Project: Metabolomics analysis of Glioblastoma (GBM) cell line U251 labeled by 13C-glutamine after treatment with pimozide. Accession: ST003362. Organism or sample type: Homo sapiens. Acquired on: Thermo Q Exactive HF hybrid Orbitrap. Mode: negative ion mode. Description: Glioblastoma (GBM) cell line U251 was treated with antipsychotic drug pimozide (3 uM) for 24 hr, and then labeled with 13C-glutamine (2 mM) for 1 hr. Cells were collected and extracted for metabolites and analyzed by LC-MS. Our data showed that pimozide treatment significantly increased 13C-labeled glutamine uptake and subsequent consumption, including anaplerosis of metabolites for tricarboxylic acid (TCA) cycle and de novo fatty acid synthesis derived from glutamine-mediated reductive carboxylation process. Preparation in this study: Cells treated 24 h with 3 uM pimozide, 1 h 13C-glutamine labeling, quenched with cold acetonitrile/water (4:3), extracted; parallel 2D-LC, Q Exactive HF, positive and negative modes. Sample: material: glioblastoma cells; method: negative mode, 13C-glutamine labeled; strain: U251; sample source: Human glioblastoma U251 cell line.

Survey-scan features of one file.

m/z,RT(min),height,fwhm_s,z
207.014,1.36,1.9e5,3,-
503.958,1.36,1.8e5,4,-
354.983,1.36,1.7e5,2,-
258.005,1.36,1.6e5,3,-
607.911,1.36,1.5e5,2,-
272.842,1.36,1.4e5,5,-
476.080,1.36,1.4e5,2,-
116.983,1.36,1.4e5,3,-
237.061,1.37,7.1e5,3,1
532.444,1.37,5.8e5,4,-
88.988,1.37,5.2e5,6,-
360.971,1.37,3.6e5,7,-
111.009,1.37,3.4e5,5,-
594.876,1.37,3.3e5,6,-
214.034,1.37,3.0e5,7,-
402.994,1.37,2.9e5,4,-
304.944,1.37,2.4e5,7,-
595.884,1.37,2.3e5,3,-
329.987,1.37,2.1e5,6,-
257.810,1.37,1.7e5,3,-
282.962,1.37,1.7e5,3,-
581.032,1.37,1.6e5,2,-
465.982,1.37,1.6e5,3,-
136.991,1.37,1.5e5,2,-
520.932,1.37,1.5e5,3,-
168.981,1.37,1.5e5,3,-
232.046,1.37,1.4e5,3,-
370.978,1.37,1.3e5,2,-
520.438,1.37,2.0e5,3,-
259.807,1.37,1.8e5,4,-
180.973,1.37,1.6e5,5,-
168.836,1.37,1.4e5,3,-
172.831,1.37,1.3e5,6,-
543.434,1.37,1.9e5,4,-
127.001,1.37,1.8e5,11,-
326.065,1.37,5.6e5,3,1
290.087,1.37,4.3e5,3,-
128.960,1.38,3.0e5,12,-
409.075,1.38,2.1e5,3,-
130.993,1.38,1.9e5,4,-
286.934,1.38,1.7e5,4,-
188.957,1.38,1.6e5,6,-
347.075,1.38,1.1e6,3,1
164.957,1.38,1.0e6,7,-
238.978,1.38,1.7e5,2,-
160.044,1.38,1.7e5,3,-
539.138,1.39,3.2e5,3,-
194.988,1.39,2.1e5,2,-
357.104,1.39,3.8e5,3,-
179.860,1.39,1.7e5,7,-
178.859,1.39,2.7e5,7,-
203.799,1.39,1.4e5,3,-
269.054,1.39,1.1e6,3,1
201.135,1.39,2.0e5,2,-
549.167,1.39,1.5e5,3,-
176.859,1.40,2.1e5,8,-
204.033,1.40,1.9e5,3,-
596.876,1.40,1.3e5,3,-
247.850,1.40,3.3e5,6,-
102.020,1.40,1.4e5,3,-
177.860,1.40,2.5e5,8,-
180.860,1.41,3.6e5,8,-
174.861,1.41,2.4e5,8,-
604.905,1.41,1.9e5,9,-
167.021,1.41,1.6e5,3,-
264.926,1.41,3.5e5,7,-
188.888,1.41,2.0e5,8,-
168.014,1.41,1.5e5,3,-
179.842,1.42,1.5e5,7,-
261.072,1.42,1.0e6,3,-
249.847,1.42,3.2e5,6,-
231.881,1.42,1.6e5,6,-
323.943,1.42,1.4e5,1,-
127.870,1.42,4.0e5,6,-
229.884,1.42,2.7e5,6,-
202.926,1.42,2.1e5,5,-
170.970,1.42,1.4e5,5,-
106.023,1.42,2.1e5,5,-
122.986,1.43,2.9e5,5,-
125.873,1.43,5.5e5,6,-
224.978,1.43,1.5e5,5,-
204.923,1.43,1.5e5,5,-
160.941,1.43,2.6e5,5,-
266.922,1.43,1.5e5,3,-
177.845,1.43,1.4e5,6,-
162.978,1.44,1.8e5,4,-
267.072,1.44,1.5e5,5,-
307.004,1.44,1.8e5,4,-
247.093,1.44,3.5e5,2,-
254.965,1.44,3.2e5,4,-
256.044,1.44,3.2e5,5,-
212.980,1.44,2.8e5,4,-
194.997,1.44,2.6e5,4,-
175.025,1.44,2.4e5,4,-
316.965,1.44,1.8e5,4,-
214.879,1.44,1.5e5,3,-
202.996,1.44,3.1e5,5,-
145.971,1.44,2.0e5,5,-
89.013,1.45,7.2e5,5,-
211.046,1.45,4.1e5,4,-
